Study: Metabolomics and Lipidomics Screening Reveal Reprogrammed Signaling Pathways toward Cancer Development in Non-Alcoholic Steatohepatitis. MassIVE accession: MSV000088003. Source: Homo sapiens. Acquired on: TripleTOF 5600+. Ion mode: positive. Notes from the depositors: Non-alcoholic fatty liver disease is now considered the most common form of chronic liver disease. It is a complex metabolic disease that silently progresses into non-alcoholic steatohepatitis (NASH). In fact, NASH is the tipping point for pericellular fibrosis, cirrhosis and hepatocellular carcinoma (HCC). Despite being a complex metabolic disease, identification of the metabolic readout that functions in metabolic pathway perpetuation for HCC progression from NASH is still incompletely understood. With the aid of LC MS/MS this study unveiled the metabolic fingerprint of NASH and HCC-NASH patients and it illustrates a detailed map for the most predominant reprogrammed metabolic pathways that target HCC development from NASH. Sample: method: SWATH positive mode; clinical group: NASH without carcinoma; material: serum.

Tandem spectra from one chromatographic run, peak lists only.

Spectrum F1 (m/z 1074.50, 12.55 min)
657.2489, 65
1051.0093, 74
1051.5491, 69
1051.6870, 86
1052.2799, 60
1052.5579, 57
1053.0643, 57
1054.4775, 62
1054.5719, 57
1056.3464, 76
1056.9464, 57
1057.0853, 72
1057.6450, 68
1061.9247, 100
1062.2562, 93
1063.4579, 60
1065.1995, 65
1065.3298, 55

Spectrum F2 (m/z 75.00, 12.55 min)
50.0148, 2
51.0249, 3
53.0036, 20
53.0372, 4
58.8797, 7
59.0500, 100
60.0532, 11
60.0822, 2
61.0268, 2
61.0401, 17
65.0411, 3
69.0446, 18
70.0664, 6
72.0811, 3

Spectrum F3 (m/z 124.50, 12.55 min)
55.0539, 15
58.0654, 61
59.0483, 47
59.0723, 16
65.0382, 27
70.0651, 11
72.0820, 17
73.0644, 23
77.0398, 12
79.0533, 16
81.0693, 13
91.0533, 10
93.0524, 9
114.0898, 17
118.0856, 100
119.0876, 10
121.0272, 34
122.0958, 10

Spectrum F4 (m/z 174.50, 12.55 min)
84.9583, 27
91.0536, 28
93.0644, 34
107.0515, 29
118.0656, 29
121.0271, 27
123.0787, 30
128.0640, 32
135.0457, 34
145.0617, 36
149.0232, 100
149.1106, 28
150.0277, 51
151.1205, 27
157.0842, 47
163.0384, 37
165.1282, 28
170.0972, 36

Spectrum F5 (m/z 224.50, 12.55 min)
69.0709, 30
81.0696, 30
91.0555, 31
93.0711, 29
95.0853, 37
145.1015, 30
149.0243, 100
159.0668, 52
165.0579, 32
177.0555, 30
181.0882, 31
205.1601, 78
208.1731, 37
214.1826, 32
217.1095, 30
219.1770, 31
220.1817, 37
222.1143, 30

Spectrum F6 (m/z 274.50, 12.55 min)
57.0704, 4
121.0284, 2
149.0230, 100
149.0966, 4
150.0260, 13
201.0464, 3
203.1396, 2
205.0845, 6
209.1149, 5
219.1745, 20
220.1779, 3
221.1597, 3
254.1688, 2
255.1104, 3
257.1601, 3
259.2246, 2
263.2032, 2
270.2790, 3

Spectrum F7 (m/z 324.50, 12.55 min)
98.9829, 26
112.8965, 41
197.1335, 20
215.1048, 26
219.1714, 68
269.1253, 43
285.1152, 27
291.1259, 32
296.1363, 38
297.1301, 31
301.1394, 28
314.1475, 64
314.2297, 29
315.1360, 100
316.2494, 45
317.1105, 36
320.2965, 32
321.1391, 21

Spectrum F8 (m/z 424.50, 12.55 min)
59.0499, 11
133.0995, 8
158.0796, 9
175.1425, 12
229.1944, 8
321.2533, 16
337.2476, 16
338.2631, 9
339.2657, 42
407.2229, 9
409.1952, 27
410.1762, 13
412.2836, 70
413.2869, 18
414.2992, 100
415.3032, 35
416.3037, 10
419.2282, 8

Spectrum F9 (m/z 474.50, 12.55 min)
337.2527, 28
341.0208, 32
412.2859, 100
413.2898, 35
414.2997, 50
415.3035, 19
429.0921, 17
430.2978, 65
431.3010, 20
432.3084, 54
433.3125, 25
445.1237, 23
448.3064, 30
463.2645, 52
464.2703, 22
466.3175, 54
467.3226, 17
472.2979, 26

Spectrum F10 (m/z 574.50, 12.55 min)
353.2427, 43
357.2792, 100
389.2701, 66
407.2801, 39
517.2380, 39
551.2137, 32
553.2504, 36
557.2403, 69
557.3851, 37
558.3336, 67
559.3135, 31
560.3538, 33
561.3084, 36
562.3563, 31
564.3488, 40
569.2808, 60
571.2768, 32
572.1581, 31

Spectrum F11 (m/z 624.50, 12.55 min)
339.2662, 10
355.0692, 7
381.3150, 6
399.3238, 6
414.3009, 26
415.3035, 9
432.3104, 100
433.3154, 36
434.3164, 6
450.3210, 68
451.3244, 26
452.3266, 6
472.3025, 8
601.2574, 5
608.3414, 12
609.3391, 4
610.1801, 11
621.2675, 6

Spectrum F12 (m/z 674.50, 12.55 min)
299.1362, 5
429.0914, 2
429.1669, 4
475.3401, 2
488.2747, 9
489.2794, 3
491.3110, 2
650.3469, 2
651.3597, 3
652.3603, 2
664.3094, 100
665.3139, 43
666.3120, 21
667.3440, 20
668.3474, 10
669.3530, 3
670.3372, 2
671.3370, 2

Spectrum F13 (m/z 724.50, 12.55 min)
499.1175, 12
526.2366, 12
701.3784, 8
702.2629, 100
703.1977, 14
703.2704, 48
704.2672, 37
704.3627, 8
705.2946, 18
705.4401, 8
706.2791, 11
708.2653, 17
709.2985, 8
711.3397, 12
718.4382, 8
719.2343, 56
720.2443, 19
721.2216, 21

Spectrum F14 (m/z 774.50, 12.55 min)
120.0809, 71
129.1026, 52
159.0932, 72
754.4041, 53
757.3764, 47
758.2336, 100
758.5849, 52
759.2174, 58
760.4181, 56
762.0898, 49
762.4437, 80
762.8967, 47
764.3422, 49
765.3962, 73
767.4034, 52
769.3275, 63
770.3486, 52
770.8914, 61

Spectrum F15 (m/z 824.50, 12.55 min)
86.0948, 64
120.0806, 95
129.1013, 65
159.0913, 100
674.8675, 65
804.4453, 48
804.4977, 46
805.4278, 49
806.5194, 47
806.9175, 51
809.0933, 69
810.3881, 67
811.3281, 69
812.8017, 54
814.4456, 48
814.9148, 54
817.2071, 52
817.4254, 47

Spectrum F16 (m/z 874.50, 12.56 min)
129.1024, 71
159.0943, 53
763.9078, 81
854.4700, 61
855.0144, 70
855.4394, 61
855.6273, 72
856.0064, 64
857.9072, 57
859.3799, 53
860.4090, 69
861.6768, 72
861.9082, 56
864.2386, 100
866.8055, 55
866.9459, 55
867.3062, 64
867.5535, 55

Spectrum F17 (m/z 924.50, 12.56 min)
120.0818, 71
690.3543, 96
905.2428, 98
909.4592, 77
910.2914, 68
910.7336, 80
910.8958, 68
911.3422, 67
911.7541, 67
912.1254, 100
912.6263, 70
912.8973, 68
913.3764, 82
914.5038, 70
915.5022, 70
918.4804, 94
918.7065, 70
919.6666, 76

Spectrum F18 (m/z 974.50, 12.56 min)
664.3035, 73
941.1858, 62
953.0134, 64
953.5192, 61
954.7659, 62
956.3871, 87
963.2426, 65
965.5211, 76
968.9509, 86
969.6325, 66
969.8535, 73
970.5311, 83
970.9451, 60
971.3108, 72
971.4394, 65
971.8333, 60
972.0143, 88
974.4857, 100

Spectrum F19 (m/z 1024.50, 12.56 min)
1004.5013, 56
1005.3467, 59
1006.5472, 100
1007.5631, 87
1008.0615, 81
1008.1998, 80
1009.1844, 89
1009.2775, 56
1009.4700, 70
1009.8587, 81
1010.5542, 62
1010.8534, 62
1012.1075, 60
1012.5717, 82
1013.8538, 62
1014.2988, 72
1014.7706, 56
1015.4242, 71

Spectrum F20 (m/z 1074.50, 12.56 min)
1050.1602, 72
1051.4872, 77
1051.8412, 100
1052.1890, 67
1055.5458, 60
1056.6030, 64
1056.9036, 76
1057.6179, 59
1059.8271, 65
1061.4294, 61
1061.5840, 75
1061.9446, 64
1062.2709, 58
1062.9269, 70
1064.1708, 75
1068.9454, 66
1070.5780, 71
1071.6433, 60

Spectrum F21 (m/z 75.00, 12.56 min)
53.0006, 17
53.0376, 3
55.0538, 5
56.0484, 4
58.0297, 2
58.0654, 6
58.8685, 2
59.0488, 100
60.0474, 21
60.0791, 6
61.0360, 26
65.0417, 2
69.0450, 10
70.0644, 5
72.0799, 2
73.0628, 2

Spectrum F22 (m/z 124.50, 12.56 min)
55.0552, 8
56.0543, 8
58.0636, 52
59.0479, 26
59.0698, 16
65.0378, 23
70.0622, 8
73.0641, 7
91.0540, 12
93.0452, 14
96.0583, 8
107.0671, 10
108.0672, 9
114.0889, 16
118.0843, 100
119.0806, 11
120.0837, 23
121.0249, 41

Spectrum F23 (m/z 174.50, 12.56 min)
67.0551, 23
73.0651, 31
77.0377, 21
93.0695, 31
130.0770, 21
131.0464, 20
135.0455, 42
135.1048, 20
145.0783, 35
149.0237, 100
150.0299, 19
152.1468, 29
153.0796, 27
161.0951, 24
162.1122, 31
163.0433, 47
163.1266, 28
171.0857, 34

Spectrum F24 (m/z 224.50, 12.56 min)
67.0545, 23
69.0685, 24
81.0682, 28
93.0688, 40
95.0849, 37
133.0998, 26
141.0022, 26
145.0995, 28
147.1163, 24
149.0234, 100
158.0316, 24
159.0674, 27
161.1330, 27
177.1275, 27
205.1604, 91
206.1617, 30
220.1798, 31
221.1946, 29

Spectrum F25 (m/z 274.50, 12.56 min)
57.0698, 2
121.0268, 4
133.0930, 2
149.0239, 100
149.0968, 2
150.0277, 10
151.0765, 2
161.0944, 2
203.1429, 2
205.0867, 6
207.1007, 2
209.1203, 2
219.1740, 18
220.1777, 3
223.1703, 2
257.1891, 3
266.1728, 2
270.2840, 2

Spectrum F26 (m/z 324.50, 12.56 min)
197.9287, 30
219.1734, 53
225.1069, 28
229.0991, 41
241.1333, 27
249.1852, 24
255.1111, 26
269.1343, 55
285.1181, 34
293.0951, 25
293.1717, 36
296.1420, 38
305.1385, 25
306.2592, 26
315.1362, 100
316.1380, 29
320.3006, 44
321.1421, 26

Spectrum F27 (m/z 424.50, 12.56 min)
149.0220, 8
175.1464, 11
201.1666, 9
207.0331, 9
221.0860, 10
227.1851, 9
295.1069, 10
321.2605, 22
337.2548, 15
339.2695, 41
340.2737, 11
402.3008, 10
403.2940, 9
409.2021, 17
412.2895, 39
413.2851, 11
414.3034, 100
415.3082, 24

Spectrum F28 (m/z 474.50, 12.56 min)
319.2455, 19
337.2550, 33
341.0165, 39
342.0154, 19
412.2832, 100
413.2857, 40
414.2974, 43
415.2974, 18
429.0860, 22
430.2930, 61
431.2949, 18
432.3103, 43
445.1234, 32
448.3036, 28
463.2623, 55
466.3143, 71
467.3209, 18
472.3012, 20

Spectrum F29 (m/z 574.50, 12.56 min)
353.2518, 29
357.2812, 89
358.2759, 38
371.2612, 28
389.2677, 100
551.2963, 42
553.2488, 62
554.2676, 39
556.2600, 32
557.2426, 70
557.3970, 38
559.1584, 32
559.3274, 42
562.2773, 30
563.2706, 66
565.2983, 54
569.2781, 88
571.2589, 40

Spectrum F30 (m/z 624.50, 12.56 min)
339.2693, 10
355.0690, 6
399.3278, 5
414.3018, 29
415.3057, 10
432.3125, 100
433.3172, 37
434.3163, 8
450.3231, 68
451.3274, 24
452.3258, 5
472.3047, 9
601.2721, 5
607.2794, 6
608.3481, 13
610.1825, 9
611.1881, 6
621.2735, 5

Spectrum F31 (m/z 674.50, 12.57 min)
299.1432, 3
429.1688, 2
488.2777, 9
489.2825, 3
491.3104, 2
530.2293, 1
651.3635, 4
652.3820, 2
653.2281, 1
657.3606, 1
663.2965, 1
664.3133, 100
665.3159, 37
666.3150, 18
667.3383, 14
668.3442, 5
669.3358, 3
670.3256, 2

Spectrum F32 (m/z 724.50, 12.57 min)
129.1028, 5
499.1099, 10
526.2286, 9
701.2392, 6
701.3903, 8
702.2656, 100
703.2688, 54
704.2659, 35
705.2870, 25
708.2802, 11
708.4193, 6
711.3387, 5
713.3663, 6
717.3575, 10
719.2322, 39
720.2460, 17
721.2200, 16
722.2291, 7

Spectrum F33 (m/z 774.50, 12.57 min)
86.0961, 64
120.0795, 84
129.1034, 88
159.0932, 100
724.2455, 97
725.2527, 50
752.3836, 51
758.2179, 75
758.5815, 90
759.2101, 64
759.4161, 66
759.5792, 59
762.4273, 51
763.4017, 66
763.9127, 67
766.3912, 63
767.2805, 51
768.4063, 68

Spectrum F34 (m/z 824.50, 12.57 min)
86.0954, 61
120.0800, 100
129.1028, 74
159.0925, 83
628.3352, 51
664.3139, 75
788.6699, 49
807.4955, 48
808.4276, 51
808.5439, 55
809.3382, 76
811.4247, 55
811.7746, 58
813.5301, 51
814.1481, 89
814.4632, 53
815.1752, 87
822.4664, 53

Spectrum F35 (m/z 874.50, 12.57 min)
86.0973, 50
120.0817, 97
129.1040, 60
159.0938, 87
852.6599, 86
853.4169, 55
854.9177, 52
855.3529, 58
855.4529, 64
855.6436, 57
855.7366, 60
856.1658, 100
858.7776, 93
859.2314, 55
859.5267, 59
861.2816, 57
867.5110, 52
874.4956, 50

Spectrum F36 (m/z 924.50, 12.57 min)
129.1044, 59
909.2866, 79
910.7219, 61
910.8548, 74
911.1184, 68
911.8118, 72
912.0450, 74
912.4808, 63
913.1349, 70
913.3768, 100
913.4656, 79
913.5425, 61
914.6306, 86
915.1739, 63
915.9819, 91
917.2450, 83
919.8724, 60
920.1518, 58

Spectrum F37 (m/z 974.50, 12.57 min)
950.1663, 55
950.5855, 44
952.4708, 48
955.2614, 58
960.2836, 48
960.5382, 55
962.5875, 47
963.2419, 50
963.9739, 45
967.1586, 47
969.0763, 56
969.3682, 43
970.1251, 68
971.3918, 47
971.8983, 83
972.1251, 100
972.2350, 43
972.8342, 77

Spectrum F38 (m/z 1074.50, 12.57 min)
1047.5199, 54
1048.5863, 52
1050.9054, 49
1051.5443, 100
1051.9269, 50
1053.0967, 64
1053.2516, 55
1053.8827, 52
1054.7686, 50
1055.7220, 49
1056.0181, 50
1056.4863, 58
1057.5046, 83
1058.6454, 60
1059.2274, 54
1060.5820, 51
1060.8850, 54
1062.5746, 59

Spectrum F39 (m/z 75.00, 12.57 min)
51.0246, 1
53.0019, 8
55.0542, 4
58.0677, 3
59.0503, 100
60.0498, 5
60.0819, 3
61.0278, 5
61.0414, 9
65.0388, 4
69.0453, 13
70.0638, 11
72.0787, 2
73.0628, 2

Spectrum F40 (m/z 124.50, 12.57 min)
55.0546, 17
58.0662, 54
59.0497, 54
59.0731, 24
65.0382, 36
72.0823, 11
73.0637, 22
77.0400, 16
81.0611, 12
84.9594, 12
91.0540, 16
93.0602, 12
107.0752, 14
109.0105, 12
114.0915, 14
118.0858, 100
121.0286, 20
122.0932, 12

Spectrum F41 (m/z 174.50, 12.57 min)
81.0711, 29
84.9592, 32
91.0557, 35
107.0876, 31
120.0829, 33
121.0961, 33
133.0683, 42
135.0472, 69
135.1084, 42
142.9929, 31
143.0830, 36
149.0245, 100
152.1438, 32
161.1002, 34
162.1133, 55
163.0392, 56
163.1200, 29
170.0993, 38

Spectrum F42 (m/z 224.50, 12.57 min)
81.0691, 21
93.0705, 19
95.0869, 31
129.0668, 24
149.0236, 100
159.0655, 33
161.1306, 22
163.0767, 25
163.1441, 27
165.0536, 27
177.0515, 21
181.0856, 72
197.1496, 31
205.1584, 50
207.1641, 22
214.1802, 21
217.1052, 33
220.1807, 27

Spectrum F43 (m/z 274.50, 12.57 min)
57.0690, 2
121.0261, 4
149.0221, 100
150.0233, 15
151.0740, 2
184.1148, 2
201.0497, 3
203.1414, 3
205.0836, 8
207.1094, 3
209.1148, 4
219.1722, 20
220.1787, 5
237.1785, 2
252.1361, 2
255.1060, 2
255.1731, 2
270.2739, 3

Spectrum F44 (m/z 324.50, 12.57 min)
85.0269, 35
219.1749, 72
220.1788, 33
227.1228, 38
251.1712, 38
254.0963, 34
289.1313, 33
293.2067, 40
297.1272, 62
307.2395, 34
311.1190, 47
314.1450, 38
314.2315, 38
315.1338, 100
316.1331, 33
320.2935, 64
321.1503, 34
321.2970, 51

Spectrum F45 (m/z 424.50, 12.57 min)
76.0397, 12
158.0787, 9
175.1403, 12
207.0312, 11
295.1033, 12
319.2416, 11
321.2595, 13
337.2516, 18
339.2654, 50
340.2733, 15
405.2645, 10
409.1929, 16
410.1847, 10
411.1767, 12
412.2816, 54
413.2837, 18
414.3034, 100
415.3008, 35

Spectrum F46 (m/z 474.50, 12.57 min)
221.0863, 16
337.2502, 34
341.0198, 24
412.2830, 100
413.2879, 24
414.2965, 46
415.3037, 22
429.0881, 22
430.0945, 18
430.2952, 58
431.3005, 14
432.3120, 35
445.1154, 25
448.3020, 41
463.2624, 51
466.3129, 85
467.3206, 23
472.3019, 16

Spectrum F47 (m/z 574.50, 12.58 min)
357.2736, 69
358.2801, 31
371.2500, 31
389.2687, 81
511.2344, 31
552.3058, 32
553.2862, 48
554.2895, 35
557.2360, 100
558.2339, 30
559.1570, 42
559.2560, 73
559.4690, 34
561.2756, 43
563.2718, 33
564.2825, 53
569.2980, 66
571.4083, 31

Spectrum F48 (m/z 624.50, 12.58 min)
339.2697, 10
381.3162, 4
399.3256, 4
414.3029, 24
415.3057, 11
432.3128, 100
433.3170, 38
434.3184, 7
450.3230, 68
451.3265, 23
452.3310, 4
472.3050, 10
601.2673, 5
608.3450, 11
609.3453, 4
610.1808, 9
611.1771, 5
621.2695, 5

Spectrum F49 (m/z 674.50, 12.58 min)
299.1411, 2
315.1164, 2
429.0901, 2
429.1726, 2
488.2779, 7
489.2744, 3
651.3733, 3
656.3584, 2
657.2375, 2
664.3102, 100
665.3145, 41
666.3107, 19
667.3376, 18
668.3331, 7
669.3373, 3
670.3201, 2
671.2958, 2
671.4014, 1

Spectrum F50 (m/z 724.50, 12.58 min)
120.0831, 6
499.1067, 10
526.2374, 16
701.2160, 6
702.2662, 100
703.2702, 55
704.2552, 36
705.2816, 17
708.2679, 10
709.2833, 7
713.3854, 6
715.3675, 6
718.2761, 6
718.4159, 7
719.2277, 30
720.2408, 15
721.2270, 16
722.2238, 7

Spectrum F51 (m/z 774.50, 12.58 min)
70.0644, 53
86.0955, 55
120.0796, 100
129.1025, 82
159.0914, 94
682.3633, 49
751.3696, 53
755.3721, 53
758.2276, 62
758.5643, 48
762.8944, 71
763.3976, 60
764.4075, 67
765.3954, 61
767.4296, 48
768.9914, 55
769.4125, 51
770.4707, 51

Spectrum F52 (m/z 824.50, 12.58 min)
70.0639, 41
86.0953, 50
120.0793, 100
129.1011, 80
159.0907, 92
762.9041, 53
763.3991, 50
802.4238, 52
804.5005, 40
806.0944, 43
806.2278, 42
806.9119, 46
808.3265, 39
810.2360, 43
813.7086, 39
814.1443, 38
815.4481, 45
822.4234, 39

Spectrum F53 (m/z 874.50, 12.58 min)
86.0957, 62
120.0808, 100
129.1015, 91
159.0915, 95
664.3101, 56
833.1145, 61
852.4973, 55
853.1343, 68
854.3386, 72
854.4755, 62
855.5894, 89
856.3324, 74
856.8615, 94
857.0477, 67
858.0693, 80
860.4803, 67
864.2314, 61
865.4959, 81

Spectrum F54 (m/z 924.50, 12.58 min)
129.1012, 64
909.3526, 100
909.4541, 51
909.6008, 51
910.1592, 58
910.7209, 81
910.8882, 74
911.9229, 59
913.4000, 74
913.4821, 52
914.0392, 64
914.5389, 53
914.7015, 71
914.8376, 55
915.3979, 64
916.4547, 77
916.9946, 80
917.4630, 57

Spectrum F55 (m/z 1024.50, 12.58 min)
1006.6465, 55
1006.8824, 36
1007.6239, 37
1008.0880, 67
1009.0360, 39
1009.1458, 39
1009.5612, 39
1009.6800, 54
1009.8125, 37
1010.3922, 38
1010.9300, 96
1012.5542, 100
1013.0607, 34
1013.7756, 50
1015.0363, 40
1015.3336, 34
1015.5140, 45
1016.2305, 44

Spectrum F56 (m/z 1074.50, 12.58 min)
664.3015, 71
1043.8060, 60
1050.6699, 60
1050.8458, 72
1051.0071, 63
1051.4587, 70
1051.5714, 60
1052.1558, 60
1052.8677, 72
1053.0204, 78
1053.1176, 68
1053.2643, 62
1054.3582, 100
1054.6405, 80
1056.1129, 83
1056.4158, 60
1057.5183, 59
1062.2252, 68

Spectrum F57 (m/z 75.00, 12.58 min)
51.0238, 2
53.0015, 13
53.0397, 3
54.0357, 1
55.0533, 2
56.0462, 2
56.9655, 2
58.0632, 6
59.0491, 100
60.0543, 8
60.0801, 6
61.0374, 13
63.0302, 4
67.0535, 3
69.0420, 2
70.0641, 12
72.0438, 1

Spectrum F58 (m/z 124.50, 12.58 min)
58.0666, 48
59.0503, 78
59.0723, 19
65.0400, 31
71.0536, 13
72.0819, 20
73.0654, 13
77.0397, 19
79.0570, 13
89.0597, 20
91.0549, 19
93.0689, 13
108.0814, 17
109.0112, 18
114.0933, 27
115.0530, 16
118.0878, 100
121.0300, 24

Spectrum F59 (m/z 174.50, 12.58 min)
77.0384, 58
84.9594, 55
105.0704, 47
107.0497, 73
112.8991, 43
117.0599, 54
121.0287, 54
130.0728, 46
132.0821, 35
133.0690, 68
135.0435, 100
149.0271, 95
152.1435, 63
161.0453, 38
162.1180, 47
163.0439, 54
171.1083, 44
171.1526, 44

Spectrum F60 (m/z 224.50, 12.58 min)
57.0707, 13
79.0534, 9
81.0702, 11
95.0863, 11
143.0894, 9
149.0235, 41
159.0639, 9
161.1329, 11
163.0756, 11
177.0510, 9
177.1248, 10
181.0861, 100
182.0914, 15
205.1598, 44
208.1682, 9
217.1125, 9
219.1744, 15
220.1826, 12

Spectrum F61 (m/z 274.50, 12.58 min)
57.0697, 2
121.0298, 4
149.0239, 100
150.0260, 11
151.0300, 2
181.0863, 3
191.1057, 3
193.0502, 2
201.0477, 2
203.1468, 4
205.0872, 6
209.1131, 3
219.1764, 22
220.1774, 4
223.0961, 3
253.1445, 2
256.2863, 2
270.2803, 2

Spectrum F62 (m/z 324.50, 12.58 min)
112.8929, 36
199.1724, 47
219.1751, 100
229.0970, 43
253.1054, 50
269.1303, 52
275.0986, 74
285.1200, 48
293.1804, 44
301.1422, 51
307.2519, 55
311.1215, 55
314.2287, 72
315.1384, 77
316.2521, 43
320.2930, 71
321.1313, 61
321.3025, 53

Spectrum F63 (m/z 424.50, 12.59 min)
76.0399, 10
175.1384, 16
185.1235, 11
207.0324, 9
221.0860, 13
226.1259, 12
295.1046, 14
321.2579, 18
337.2480, 24
339.2692, 49
403.1833, 10
409.1948, 16
410.1816, 15
412.2814, 34
413.2106, 12
413.2834, 12
414.2963, 100
415.2999, 28

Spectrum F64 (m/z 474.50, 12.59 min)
337.2484, 33
341.0144, 28
412.2834, 100
413.2896, 30
414.2976, 39
415.3011, 22
429.0919, 22
430.0871, 19
430.2930, 61
432.3087, 57
433.3080, 25
445.1147, 35
446.1176, 17
448.3028, 27
450.3249, 20
463.2673, 39
466.3109, 58
472.3040, 18

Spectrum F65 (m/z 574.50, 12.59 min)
353.2384, 34
357.2834, 51
371.2562, 68
389.2735, 100
552.2755, 37
553.2511, 56
555.3102, 38
557.2468, 99
558.2425, 44
559.2422, 38
561.3638, 46
563.3218, 47
565.2712, 35
565.3467, 38
567.2692, 49
569.2927, 35
570.2621, 35
571.2874, 45

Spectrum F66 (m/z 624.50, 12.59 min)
339.2686, 9
355.0699, 5
399.3242, 4
414.3018, 25
415.3087, 9
432.3120, 100
433.3164, 35
434.3187, 6
450.3229, 71
451.3280, 32
452.3322, 5
472.3021, 9
601.2664, 5
608.3423, 12
609.3456, 4
610.1838, 9
611.1850, 5
621.2656, 5

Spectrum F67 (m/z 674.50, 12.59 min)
299.1374, 2
429.1650, 2
488.2729, 8
489.2775, 3
491.3052, 2
647.2208, 1
650.3381, 1
651.3610, 3
652.3573, 2
657.3406, 1
658.4023, 1
664.3068, 100
665.3123, 39
666.3094, 23
667.3418, 19
668.3433, 5
669.3502, 3
670.3270, 3

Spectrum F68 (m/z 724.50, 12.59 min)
159.0917, 5
499.1135, 6
515.1021, 5
526.2325, 8
638.3574, 6
693.3582, 5
701.2542, 5
702.2632, 100
703.2618, 47
704.2648, 34
705.2661, 23
706.2960, 7
708.2805, 11
718.2366, 5
719.2233, 38
720.2312, 16
721.2086, 17
722.2163, 6

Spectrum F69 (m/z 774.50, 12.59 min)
86.0951, 53
120.0790, 85
129.1009, 62
159.0889, 100
704.3669, 45
724.2664, 36
748.4181, 41
754.3925, 37
758.2188, 62
760.2065, 36
760.4033, 43
760.5757, 48
761.9393, 37
762.4249, 44
762.9144, 43
763.4050, 79
764.3801, 36
765.2941, 48

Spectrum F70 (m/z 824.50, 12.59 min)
70.0660, 46
86.0975, 62
120.0810, 100
129.1021, 73
159.0928, 88
627.3251, 46
762.8918, 64
763.4044, 70
806.4179, 50
806.6570, 51
806.8112, 38
807.8744, 41
809.0125, 40
813.4365, 50
814.2004, 39
815.4622, 41
819.4072, 58
822.4265, 40

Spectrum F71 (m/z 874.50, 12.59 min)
120.0804, 77
129.1029, 87
130.0607, 54
159.0934, 100
762.9136, 60
854.4980, 73
855.4779, 65
855.6361, 77
856.1193, 59
857.9956, 55
858.3807, 59
858.6636, 53
859.4241, 66
860.4547, 56
861.3837, 78
862.4668, 53
863.0976, 65
869.4413, 54

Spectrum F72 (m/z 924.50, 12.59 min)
129.1013, 54
909.4374, 49
910.5822, 48
910.6862, 58
910.7699, 61
911.3597, 53
912.0212, 100
912.1130, 73
912.6479, 48
913.2372, 71
913.4163, 46
914.6458, 72
915.1593, 53
915.8010, 46
916.1061, 81
917.4813, 49
918.3021, 54
919.3283, 49

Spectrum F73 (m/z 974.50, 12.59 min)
664.3031, 29
951.4595, 31
953.0691, 36
962.3588, 33
965.0441, 36
965.3783, 33
966.7852, 36
968.4731, 38
970.5374, 51
970.6405, 30
971.8572, 32
972.0172, 100
972.1782, 48
972.8695, 46

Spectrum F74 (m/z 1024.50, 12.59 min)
1005.1699, 56
1006.7141, 77
1006.8466, 44
1008.0452, 84
1008.9031, 51
1009.5618, 83
1009.8344, 59
1010.4313, 86
1010.9894, 100
1011.1544, 47
1011.2780, 59
1012.5278, 66
1013.5555, 70
1013.9481, 42
1015.1956, 44
1015.4946, 51
1016.7076, 44
1016.9827, 41
